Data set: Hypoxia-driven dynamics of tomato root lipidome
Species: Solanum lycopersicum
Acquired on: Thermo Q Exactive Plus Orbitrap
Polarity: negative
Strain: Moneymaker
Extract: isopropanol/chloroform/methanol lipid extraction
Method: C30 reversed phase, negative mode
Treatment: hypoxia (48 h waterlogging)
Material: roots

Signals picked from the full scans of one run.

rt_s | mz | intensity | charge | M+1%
674 | 870.5251 | 1.4e5 | 1 | 63
674 | 815.4604 | 5.7e4 | 1 | 46
677 | 158.9682 | 7.0e4 | - | -
678 | 113.0227 | 1.4e5 | - | -
678 | 112.9798 | 1.1e5 | - | -
678 | 149.9357 | 3.3e5 | - | -
678 | 145.9255 | 7.9e4 | - | -
678 | 158.9812 | 7.2e4 | - | -
679 | 160.9172 | 1.4e5 | - | -
679 | 130.9277 | 1.2e5 | - | -
680 | 113.9248 | 3.7e5 | - | -
680 | 724.4924 | 2.0e5 | 1 | 43
680 | 115.9150 | 5.4e4 | - | -
681 | 112.9802 | 1.4e5 | - | -
682 | 158.9896 | 7.2e4 | - | -
683 | 142.9277 | 3.8e5 | - | -
683 | 117.9177 | 2.3e5 | - | -
683 | 114.9326 | 2.2e5 | - | -
683 | 101.9322 | 2.1e5 | - | -
683 | 131.9143 | 1.8e5 | 1 | 12
683 | 259.9005 | 9.7e4 | - | -
683 | 795.5269 | 7.8e4 | - | -
683 | 728.4782 | 6.9e4 | 1 | 59
683 | 342.8549 | 5.9e4 | - | -
684 | 113.9875 | 5.2e5 | - | -
684 | 117.9272 | 5.0e5 | 1 | 7
684 | 258.9006 | 4.8e5 | - | -
684 | 133.9223 | 3.5e5 | - | -
684 | 118.9228 | 3.0e5 | - | -
684 | 817.5142 | 2.5e5 | 1 | 53
684 | 145.9300 | 2.4e5 | - | -
684 | 100.9245 | 2.2e5 | - | -
684 | 200.8581 | 1.7e5 | - | -
684 | 130.9277 | 1.6e5 | - | -
684 | 112.9800 | 1.5e5 | - | -
684 | 113.0234 | 1.5e5 | - | -
684 | 146.9206 | 1.4e5 | - | -
684 | 303.8983 | 1.3e5 | 1 | 22
684 | 134.9205 | 1.0e5 | - | -
684 | 199.8503 | 9.6e4 | - | -
684 | 162.8923 | 9.2e4 | - | -
684 | 210.9158 | 8.4e4 | - | -
684 | 336.8555 | 7.4e4 | 1 | 11
684 | 118.9351 | 7.4e4 | - | -
684 | 101.9226 | 6.9e4 | - | -
684 | 705.4711 | 5.7e4 | 1 | 44
684 | 256.9061 | 5.6e4 | - | -
685 | 213.9100 | 1.3e5 | - | -
686 | 257.9083 | 8.8e4 | - | -
686 | 158.9677 | 5.7e4 | - | -
686 | 117.9349 | 4.7e5 | - | -
686 | 112.9443 | 8.5e4 | - | -
687 | 100.9245 | 1.8e5 | 1 | 10
687 | 101.9399 | 7.7e4 | - | -
687 | 160.9344 | 7.6e4 | - | -
687 | 190.9203 | 6.6e4 | - | -
687 | 156.8937 | 5.8e4 | - | -
687 | 160.8915 | 5.6e4 | - | -
687 | 112.9882 | 1.7e5 | - | -
687 | 750.5073 | 1.7e5 | 1 | 59
687 | 112.9456 | 1.6e5 | - | -
687 | 796.5121 | 1.4e5 | 1 | 57
687 | 112.9874 | 1.4e5 | - | -
687 | 173.9252 | 1.2e5 | - | -
687 | 770.4979 | 1.2e5 | 1 | 45
687 | 112.9894 | 6.1e4 | - | -
688 | 686.4766 | 4.6e5 | 1 | 43
688 | 117.9349 | 4.0e5 | - | -
688 | 113.0221 | 1.2e5 | - | -
688 | 114.9884 | 1.1e5 | - | -
688 | 112.9807 | 1.1e5 | - | -
688 | 158.9896 | 9.7e4 | - | -
689 | 682.4873 | 8.8e4 | - | -
689 | 248.9602 | 1.5e5 | - | -
692 | 116.9196 | 1.8e5 | - | -
695 | 602.4825 | 6.8e4 | 1 | 44
695 | 146.9224 | 9.1e4 | - | -
696 | 705.4717 | 5.9e4 | 1 | 41
697 | 146.9224 | 8.7e4 | - | -
703 | 826.4959 | 5.5e4 | - | -
706 | 889.5294 | 8.7e4 | 1 | 47
706 | 112.9800 | 6.1e4 | - | -
708 | 935.5196 | 6.2e4 | 1 | 81
708 | 742.5475 | 4.5e5 | 1 | 47
708 | 985.6101 | 3.6e5 | 1 | 57
708 | 113.0228 | 8.6e4 | - | -
708 | 856.5249 | 6.5e4 | 1 | 66
709 | 959.5946 | 4.6e5 | 1 | 57
709 | 146.9224 | 1.2e5 | - | -
711 | 112.9801 | 8.9e4 | - | -
712 | 719.4871 | 1.1e5 | 1 | 51
712 | 113.0232 | 9.4e4 | - | -
712 | 146.9223 | 8.9e4 | - | -
712 | 158.9897 | 6.2e4 | - | -
713 | 116.9197 | 2.9e5 | - | -
714 | 112.9874 | 6.9e4 | - | -
715 | 784.5134 | 2.7e5 | 1 | 42
716 | 669.4501 | 3.7e5 | - | -
716 | 116.9196 | 3.2e5 | - | -
716 | 146.9221 | 9.3e4 | - | -
716 | 113.0238 | 8.2e4 | - | -
716 | 840.5451 | 4.5e5 | 1 | 49
716 | 112.9802 | 1.0e5 | - | -
716 | 886.5352 | 3.7e5 | 1 | 67
716 | 726.5501 | 1.2e5 | 1 | 50
716 | 814.5606 | 1.0e5 | - | -
716 | 112.9448 | 8.9e4 | - | -
716 | 741.4714 | 8.4e4 | 1 | 46
716 | 762.5299 | 6.4e4 | 1 | 42
717 | 670.4535 | 1.5e5 | - | -
717 | 103.0385 | 9.4e4 | - | -
717 | 758.4977 | 3.9e5 | 1 | 42
717 | 113.9875 | 3.1e5 | - | -
717 | 767.5312 | 1.6e5 | 1 | 52
717 | 113.0227 | 1.2e5 | - | -
717 | 790.5512 | 1.2e5 | 1 | 22
717 | 715.4559 | 6.1e4 | - | -
718 | 112.9803 | 8.8e4 | - | -
718 | 112.9462 | 5.8e4 | - | -
719 | 114.9326 | 8.4e4 | - | -
719 | 226.9779 | 7.3e4 | - | -
719 | 859.5339 | 4.4e5 | 1 | 55
719 | 113.9248 | 1.6e5 | - | -
719 | 142.9277 | 1.3e5 | - | -
719 | 114.9884 | 6.5e4 | - | -
719 | 158.9896 | 5.6e4 | - | -
720 | 116.9194 | 3.9e5 | - | -
720 | 117.9349 | 2.3e5 | - | -
720 | 429.3583 | 6.0e4 | 1 | 33
722 | 212.9102 | 1.4e5 | - | -
726 | 100.9321 | 5.1e5 | - | -
727 | 116.9197 | 2.7e5 | - | -
727 | 113.9874 | 1.7e5 | - | -
727 | 146.9224 | 9.6e4 | - | -
729 | 136.8903 | 1.0e5 | - | -
729 | 134.8933 | 3.1e5 | - | -
729 | 258.9006 | 5.6e4 | - | -
730 | 116.9197 | 2.2e5 | - | -
730 | 738.5770 | 7.9e4 | - | -
730 | 561.5229 | 7.5e4 | 1 | 29
730 | 838.4334 | 6.2e4 | 1 | 62
732 | 829.5660 | 1.6e5 | 1 | 28
733 | 113.9874 | 1.7e5 | - | -
733 | 708.4900 | 5.4e4 | 1 | 18
734 | 100.9321 | 4.7e5 | - | -
734 | 846.4302 | 9.3e4 | - | -
734 | 831.5299 | 8.7e4 | 1 | 47
734 | 760.5572 | 6.4e4 | 1 | 42
735 | 845.4275 | 1.6e5 | - | -
737 | 748.5111 | 1.0e5 | - | -
737 | 146.9224 | 9.3e4 | - | -
737 | 112.9460 | 5.9e4 | - | -
738 | 782.6377 | 5.0e5 | 1 | 46
738 | 598.5053 | 2.1e5 | 1 | 39
738 | 112.9802 | 8.1e4 | - | -
738 | 742.5027 | 3.1e5 | 1 | 43
738 | 113.9248 | 1.3e5 | - | -
738 | 103.0386 | 1.0e5 | - | -
738 | 113.0227 | 9.6e4 | - | -
738 | 666.4924 | 9.4e4 | 1 | 40
738 | 112.9446 | 6.4e4 | - | -
739 | 405.3373 | 1.6e5 | 1 | 29
739 | 595.4214 | 1.1e5 | 1 | 30
742 | 146.9223 | 1.0e5 | - | -
742 | 753.5416 | 3.8e5 | 1 | 40
742 | 116.9196 | 3.2e5 | - | -
742 | 596.4895 | 1.8e5 | 1 | 41
742 | 710.4665 | 1.2e5 | 1 | 48
743 | 664.4772 | 2.8e5 | 1 | 41
744 | 113.0229 | 1.1e5 | - | -
744 | 112.9443 | 6.9e4 | - | -
745 | 112.9808 | 9.2e4 | - | -
745 | 146.9220 | 9.1e4 | - | -
745 | 112.9803 | 1.1e5 | - | -
745 | 835.5581 | 9.0e4 | 1 | 57
745 | 756.5189 | 7.6e4 | 1 | 55
746 | 149.9357 | 2.9e5 | - | -
746 | 145.0494 | 2.0e5 | - | -
746 | 231.9312 | 1.6e5 | - | -
747 | 771.5182 | 1.7e5 | - | -
747 | 112.9452 | 1.0e5 | - | -
747 | 113.9875 | 3.2e5 | - | -
747 | 113.9248 | 1.6e5 | - | -
747 | 103.0385 | 1.1e5 | - | -
749 | 113.0228 | 1.2e5 | - | -
750 | 158.9897 | 6.9e4 | - | -
750 | 112.9444 | 8.8e4 | - | -
751 | 973.6104 | 3.2e5 | 1 | 50
751 | 707.4869 | 1.1e5 | - | -
751 | 756.5629 | 9.9e4 | 1 | 44
752 | 113.9875 | 3.9e5 | - | -
752 | 859.5340 | 3.2e5 | 1 | 50
753 | 116.9195 | 4.9e5 | - | -
753 | 117.9349 | 2.9e5 | - | -
753 | 142.9277 | 1.8e5 | - | -
755 | 776.5448 | 1.6e5 | 1 | 41
755 | 114.9884 | 9.4e4 | - | -
755 | 112.9452 | 1.5e5 | - | -
756 | 116.9196 | 4.9e5 | - | -
756 | 798.5282 | 7.1e4 | 1 | 55
